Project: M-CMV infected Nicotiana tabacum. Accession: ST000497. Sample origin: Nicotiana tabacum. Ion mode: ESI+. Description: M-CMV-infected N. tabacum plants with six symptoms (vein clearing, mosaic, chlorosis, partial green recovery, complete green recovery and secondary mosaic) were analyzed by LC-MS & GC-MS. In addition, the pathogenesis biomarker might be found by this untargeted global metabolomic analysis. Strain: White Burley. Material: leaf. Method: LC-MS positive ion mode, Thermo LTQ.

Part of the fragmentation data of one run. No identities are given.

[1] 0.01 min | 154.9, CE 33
95.0 [3]
108.9 [13]
110.0 [9]
122.0 [3]
122.9 [3]
126.9 [5]
135.9 [48]
136.8 [100]
138.0 [7]
155.0 [6]

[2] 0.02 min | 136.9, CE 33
118.7 [100]
136.9 [3]

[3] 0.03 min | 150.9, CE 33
106.9 [2]
117.9 [2]
122.1 [7]
123.0 [39]
131.7 [20]
132.7 [100]
151.0 [16]

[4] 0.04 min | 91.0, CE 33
61.9 [3]
72.9 [13]
73.9 [2]
90.9 [100]

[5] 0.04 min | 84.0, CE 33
83.9 [100]

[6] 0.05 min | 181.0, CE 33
131.9 [4]
133.1 [71]
134.1 [100]
135.1 [23]
148.9 [3]
161.1 [3]
162.0 [9]
163.0 [46]
164.1 [4]

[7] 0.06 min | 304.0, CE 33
111.0 [3]
199.1 [21]
286.2 [11]
286.9 [100]

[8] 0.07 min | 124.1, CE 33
67.8 [8]
78.9 [3]
95.1 [3]
105.9 [5]
106.9 [100]
123.9 [59]

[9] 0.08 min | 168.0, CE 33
83.9 [22]
120.9 [40]
122.0 [16]
122.9 [8]
135.0 [10]
139.1 [15]
140.1 [24]
149.2 [58]
150.0 [100]
151.0 [53]

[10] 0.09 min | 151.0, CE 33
107.1 [6]
109.1 [5]
122.1 [21]
122.9 [100]
124.0 [18]
131.1 [6]
131.9 [58]
132.9 [62]
133.9 [5]
150.9 [32]

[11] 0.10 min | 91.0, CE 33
72.8 [11]
90.9 [100]

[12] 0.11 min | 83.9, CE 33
83.8 [100]

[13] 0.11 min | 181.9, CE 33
133.1 [52]
134.1 [100]
135.1 [41]
136.1 [5]
162.0 [4]
163.1 [7]
164.0 [26]
165.0 [3]

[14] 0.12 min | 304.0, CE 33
110.9 [2]
199.1 [20]
285.2 [3]
286.2 [17]
287.0 [100]

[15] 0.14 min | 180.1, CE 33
123.1 [4]
132.0 [14]
133.0 [84]
134.0 [100]
135.0 [23]
147.0 [8]
151.0 [7]
161.0 [15]
162.1 [31]
163.0 [76]

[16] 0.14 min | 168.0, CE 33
83.8 [23]
120.9 [38]
121.9 [14]
123.0 [9]
134.8 [10]
139.0 [16]
140.0 [25]
149.1 [57]
149.9 [100]
151.0 [59]

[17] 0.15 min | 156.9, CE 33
73.9 [7]
84.0 [26]
96.8 [10]
121.0 [7]
125.0 [7]
128.0 [7]
129.0 [7]
138.1 [24]
139.0 [100]
157.1 [10]

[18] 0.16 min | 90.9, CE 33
58.0 [1]
61.0 [1]
72.0 [2]
73.0 [8]
73.9 [3]
90.8 [100]

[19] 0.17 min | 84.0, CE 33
83.9 [100]

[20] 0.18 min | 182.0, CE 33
133.0 [47]
134.0 [100]
135.0 [42]
136.1 [5]
160.9 [2]
162.0 [4]
163.1 [8]
163.8 [32]
165.0 [4]

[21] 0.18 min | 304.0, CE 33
110.9 [2]
199.1 [20]
286.1 [13]
287.0 [100]

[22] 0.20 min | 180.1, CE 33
132.0 [12]
133.0 [85]
134.0 [100]
135.0 [24]
146.9 [7]
151.0 [9]
152.0 [4]
161.1 [18]
162.1 [27]
163.1 [93]

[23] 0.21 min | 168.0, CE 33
83.8 [14]
120.8 [26]
122.0 [15]
123.0 [5]
135.0 [6]
139.1 [7]
140.1 [18]
149.1 [33]
149.9 [100]
151.0 [37]

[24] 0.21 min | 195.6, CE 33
133.1 [5]
135.1 [5]
149.0 [8]
151.0 [5]
162.9 [100]
163.9 [36]
167.1 [11]
177.0 [47]
177.9 [47]
178.9 [15]

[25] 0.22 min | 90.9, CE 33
62.0 [4]
72.1 [2]
72.9 [8]
91.0 [100]

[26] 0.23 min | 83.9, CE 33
84.0 [100]

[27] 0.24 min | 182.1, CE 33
133.0 [51]
134.0 [100]
135.1 [44]
136.1 [6]
162.0 [3]
163.1 [5]
163.9 [27]
165.1 [3]

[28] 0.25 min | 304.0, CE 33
199.1 [17]
286.0 [4]
286.8 [100]

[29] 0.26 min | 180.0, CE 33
122.8 [5]
131.9 [10]
133.0 [63]
134.1 [62]
135.1 [16]
146.9 [8]
150.9 [10]
160.9 [17]
161.9 [23]
163.0 [100]

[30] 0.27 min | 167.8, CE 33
83.9 [26]
121.0 [44]
122.0 [13]
123.0 [9]
135.0 [9]
138.9 [15]
140.1 [23]
149.0 [48]
149.9 [100]
151.0 [47]

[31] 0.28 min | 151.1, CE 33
88.8 [5]
107.0 [6]
109.1 [6]
121.9 [11]
123.0 [100]
123.9 [16]
131.8 [51]
132.9 [44]
134.0 [5]
151.1 [33]

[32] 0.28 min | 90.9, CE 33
58.9 [1]
59.9 [1]
60.9 [1]
61.8 [4]
63.0 [1]
71.9 [2]
72.8 [10]
74.0 [1]
75.1 [1]
90.9 [100]

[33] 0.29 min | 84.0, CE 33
83.9 [100]

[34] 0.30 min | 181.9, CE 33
133.1 [47]
134.0 [100]
135.1 [35]
136.1 [5]
162.0 [4]
163.3 [8]
164.0 [24]
165.1 [3]

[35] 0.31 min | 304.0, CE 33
199.1 [19]
285.0 [3]
286.1 [8]
286.8 [100]

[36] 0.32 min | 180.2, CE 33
123.0 [2]
132.0 [6]
133.0 [74]
134.0 [100]
135.1 [24]
146.9 [2]
151.0 [4]
160.9 [9]
162.0 [18]
163.0 [64]

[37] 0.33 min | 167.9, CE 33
83.9 [20]
121.1 [41]
122.0 [15]
123.1 [7]
135.0 [8]
138.9 [11]
140.1 [21]
149.0 [42]
150.0 [100]
151.0 [46]

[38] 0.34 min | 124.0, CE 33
67.8 [9]
95.0 [3]
106.1 [8]
107.0 [100]
123.8 [64]

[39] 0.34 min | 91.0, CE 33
61.8 [3]
72.9 [13]
74.0 [3]
91.0 [100]

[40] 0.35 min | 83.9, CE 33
82.8 [2]
83.8 [100]

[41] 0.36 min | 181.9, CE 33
133.0 [51]
134.1 [100]
135.1 [37]
136.0 [4]
161.1 [2]
162.1 [3]
163.1 [6]
164.0 [22]

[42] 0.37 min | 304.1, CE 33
199.0 [17]
285.5 [2]
286.8 [100]

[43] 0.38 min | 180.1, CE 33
122.9 [5]
131.9 [11]
133.0 [81]
134.0 [100]
135.0 [23]
146.9 [6]
151.0 [7]
160.9 [17]
161.9 [26]
163.0 [98]

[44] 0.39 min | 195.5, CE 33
88.8 [6]
134.1 [8]
135.1 [10]
148.8 [8]
163.0 [100]
163.9 [37]
167.1 [10]
177.0 [45]
178.0 [35]
179.1 [10]

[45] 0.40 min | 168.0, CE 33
83.8 [15]
84.9 [7]
121.0 [29]
122.0 [16]
123.0 [6]
138.9 [10]
140.1 [17]
148.9 [27]
149.9 [100]
150.9 [40]

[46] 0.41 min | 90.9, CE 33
61.9 [3]
72.8 [11]
90.8 [100]

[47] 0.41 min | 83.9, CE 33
83.8 [100]

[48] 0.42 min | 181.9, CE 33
132.9 [47]
134.0 [100]
135.0 [37]
136.0 [5]
160.8 [2]
161.9 [3]
163.0 [6]
163.9 [22]
165.0 [3]

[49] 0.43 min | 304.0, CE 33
111.1 [3]
199.0 [23]
285.2 [3]
286.2 [13]
287.0 [100]

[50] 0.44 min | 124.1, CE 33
67.8 [8]
95.0 [3]
106.0 [5]
106.9 [100]
123.9 [65]

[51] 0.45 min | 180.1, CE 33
122.9 [3]
132.9 [78]
134.1 [100]
135.1 [21]
146.8 [4]
151.0 [5]
161.0 [11]
162.0 [19]
163.1 [79]
180.0 [3]

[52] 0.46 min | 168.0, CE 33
83.9 [21]
85.0 [8]
121.1 [25]
122.1 [13]
123.1 [5]
139.0 [12]
140.0 [19]
149.0 [25]
149.9 [100]
151.1 [42]

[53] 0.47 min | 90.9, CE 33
61.9 [5]
72.9 [18]
73.9 [3]
90.9 [100]

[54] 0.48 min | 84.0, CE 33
83.8 [100]

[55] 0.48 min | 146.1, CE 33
57.9 [3]
71.9 [45]
74.9 [24]
111.9 [13]
126.9 [5]
129.0 [100]
146.1 [5]

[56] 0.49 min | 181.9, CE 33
132.9 [50]
134.0 [100]
135.0 [42]
135.9 [5]
161.8 [3]
163.1 [8]
163.9 [18]
164.9 [2]

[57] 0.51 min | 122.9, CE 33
95.0 [2]
104.8 [100]
122.9 [45]

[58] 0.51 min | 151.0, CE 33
123.1 [4]
132.8 [100]
150.7 [10]

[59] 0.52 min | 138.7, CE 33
92.8 [20]
95.0 [8]
96.8 [6]
110.0 [9]
111.0 [7]
119.8 [21]
120.9 [100]
122.0 [6]
129.6 [25]
139.1 [51]

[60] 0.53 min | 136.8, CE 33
89.9 [6]
90.8 [6]
92.9 [46]
104.0 [5]
106.9 [5]
108.0 [5]
109.0 [20]
117.9 [71]
118.8 [31]
137.0 [100]

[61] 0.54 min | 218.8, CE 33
200.8 [100]
218.8 [50]

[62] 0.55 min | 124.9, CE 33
80.9 [8]
82.8 [7]
84.9 [6]
93.0 [12]
96.0 [7]
97.0 [13]
105.8 [16]
106.8 [77]
107.8 [6]
125.0 [100]

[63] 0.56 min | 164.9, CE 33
106.0 [6]
106.9 [14]
119.0 [3]
130.9 [7]
131.8 [15]
133.0 [40]
134.0 [4]
145.9 [10]
147.0 [100]
164.9 [16]

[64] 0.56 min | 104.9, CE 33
86.9 [100]
104.7 [35]

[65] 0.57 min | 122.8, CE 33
104.7 [100]
122.9 [7]

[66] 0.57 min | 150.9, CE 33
132.8 [100]
150.7 [8]

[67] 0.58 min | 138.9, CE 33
68.9 [3]
92.8 [10]
94.9 [3]
110.1 [4]
111.0 [5]
120.0 [12]
120.9 [100]
129.5 [5]
139.0 [26]

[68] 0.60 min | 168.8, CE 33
122.7 [100]
141.1 [3]

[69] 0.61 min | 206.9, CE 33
122.8 [100]

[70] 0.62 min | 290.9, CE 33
206.8 [100]

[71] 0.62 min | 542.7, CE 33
290.9 [16]
374.8 [7]
458.7 [100]

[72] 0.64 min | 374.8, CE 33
290.8 [100]

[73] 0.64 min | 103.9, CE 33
103.9 [100]

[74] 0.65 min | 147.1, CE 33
129.9 [100]

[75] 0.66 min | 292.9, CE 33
130.0 [9]
147.0 [100]

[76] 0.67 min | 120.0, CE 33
73.8 [90]
101.8 [100]
119.9 [55]

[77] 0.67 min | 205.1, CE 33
169.1 [6]
170.1 [38]
186.1 [10]
187.1 [100]
188.0 [3]

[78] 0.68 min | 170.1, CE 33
73.9 [22]
77.8 [62]
88.9 [5]
123.0 [9]
134.0 [6]
141.0 [23]
142.0 [6]
151.1 [29]
151.9 [100]
153.0 [8]

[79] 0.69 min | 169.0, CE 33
55.8 [5]
73.9 [32]
77.8 [100]
121.9 [7]
123.0 [10]
133.8 [8]
141.2 [12]
150.0 [4]
151.2 [19]
152.0 [87]

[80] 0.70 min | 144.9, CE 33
72.9 [3]
84.9 [7]
96.8 [7]
97.8 [4]
98.9 [9]
109.0 [2]
126.0 [7]
126.9 [100]
127.8 [4]
145.1 [4]

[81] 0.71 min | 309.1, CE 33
273.2 [22]
274.2 [2]
291.1 [100]
292.1 [2]

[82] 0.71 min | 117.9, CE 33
86.9 [11]
100.0 [64]
101.0 [6]
118.0 [100]

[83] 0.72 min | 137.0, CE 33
90.9 [38]
108.7 [16]
118.8 [100]

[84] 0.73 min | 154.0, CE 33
106.9 [3]
125.0 [2]
134.9 [5]
135.8 [9]
136.9 [100]

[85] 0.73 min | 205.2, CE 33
158.1 [2]
159.1 [4]
169.1 [6]
170.0 [37]
186.2 [22]
187.1 [100]
188.1 [5]

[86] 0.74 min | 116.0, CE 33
69.9 [42]
115.9 [100]

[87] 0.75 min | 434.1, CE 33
255.0 [51]
415.6 [2]
416.9 [100]

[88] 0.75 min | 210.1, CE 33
193.0 [100]

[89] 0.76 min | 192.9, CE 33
128.9 [4]
139.1 [4]
147.0 [100]
156.9 [82]
164.7 [10]
174.1 [7]
175.0 [13]

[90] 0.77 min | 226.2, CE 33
102.8 [20]
123.9 [100]
124.9 [7]

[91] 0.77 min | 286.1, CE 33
123.9 [100]
251.1 [16]
268.9 [12]

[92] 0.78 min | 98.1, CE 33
97.9 [100]

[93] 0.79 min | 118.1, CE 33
99.9 [16]
100.9 [100]
117.9 [62]

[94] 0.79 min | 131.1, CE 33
113.9 [100]
131.1 [13]

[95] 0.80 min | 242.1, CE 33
188.9 [17]
206.2 [4]
207.0 [14]
223.9 [100]
224.9 [28]

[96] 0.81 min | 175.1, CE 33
69.9 [2]
111.9 [100]
114.9 [2]
115.8 [2]
128.1 [12]
129.0 [79]
139.8 [2]
157.0 [31]
158.1 [3]

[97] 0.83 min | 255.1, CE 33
122.9 [100]

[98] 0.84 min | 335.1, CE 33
122.9 [100]

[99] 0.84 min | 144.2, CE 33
83.9 [100]
85.0 [4]
125.0 [3]
127.0 [3]
144.0 [32]

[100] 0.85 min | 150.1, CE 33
102.9 [1]
121.0 [1]
121.9 [1]
122.9 [5]
131.1 [2]
132.0 [4]
133.0 [2]
149.9 [100]

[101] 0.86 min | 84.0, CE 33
82.0 [1]
83.8 [100]

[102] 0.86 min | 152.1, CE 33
123.0 [23]
124.1 [6]
133.0 [3]
134.2 [8]
134.9 [100]
152.1 [3]

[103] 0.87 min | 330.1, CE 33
163.1 [2]
217.0 [2]
240.8 [6]
259.0 [38]
277.0 [8]
295.0 [100]
312.3 [3]
313.1 [6]

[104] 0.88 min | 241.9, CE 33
188.9 [15]
206.2 [3]
206.9 [10]
224.1 [100]
225.0 [22]

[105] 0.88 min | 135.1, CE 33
87.9 [3]
88.8 [100]
106.8 [38]
116.0 [6]
116.9 [12]
135.0 [12]

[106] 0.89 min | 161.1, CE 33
129.9 [100]
131.0 [7]
131.9 [3]
132.9 [2]
143.9 [2]
146.1 [2]
161.1 [29]

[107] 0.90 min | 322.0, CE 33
278.0 [100]

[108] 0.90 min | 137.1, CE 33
136.0 [100]
137.0 [10]

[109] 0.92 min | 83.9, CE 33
56.0 [1]
83.8 [100]

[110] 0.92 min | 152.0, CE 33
109.2 [2]
110.0 [3]
122.9 [17]
124.0 [3]
132.9 [4]
134.0 [3]
135.0 [41]
135.9 [2]
152.0 [100]

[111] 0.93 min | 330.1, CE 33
163.0 [3]
198.0 [3]
216.9 [2]
241.1 [3]
258.9 [25]
277.0 [7]
294.9 [100]
312.9 [9]

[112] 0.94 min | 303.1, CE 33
152.0 [100]

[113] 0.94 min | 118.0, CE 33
71.9 [100]
118.0 [32]

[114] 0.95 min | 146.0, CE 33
59.9 [7]
85.8 [13]
86.9 [53]
104.0 [40]
111.0 [1]
127.0 [4]
127.9 [64]
128.9 [31]
146.0 [100]

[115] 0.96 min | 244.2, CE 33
112.0 [100]

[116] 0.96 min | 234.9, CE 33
71.9 [3]
117.9 [100]
179.1 [2]
189.1 [6]
189.9 [9]
217.2 [7]

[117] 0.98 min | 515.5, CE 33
258.2 [7]
284.2 [13]
297.2 [8]
341.3 [100]
342.3 [19]
432.2 [20]
458.4 [33]
469.4 [22]
472.3 [8]
497.4 [21]

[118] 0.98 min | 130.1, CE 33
70.0 [1]
83.9 [1]
85.1 [15]
86.0 [1]
111.1 [2]
112.1 [25]
113.0 [1]
129.9 [100]
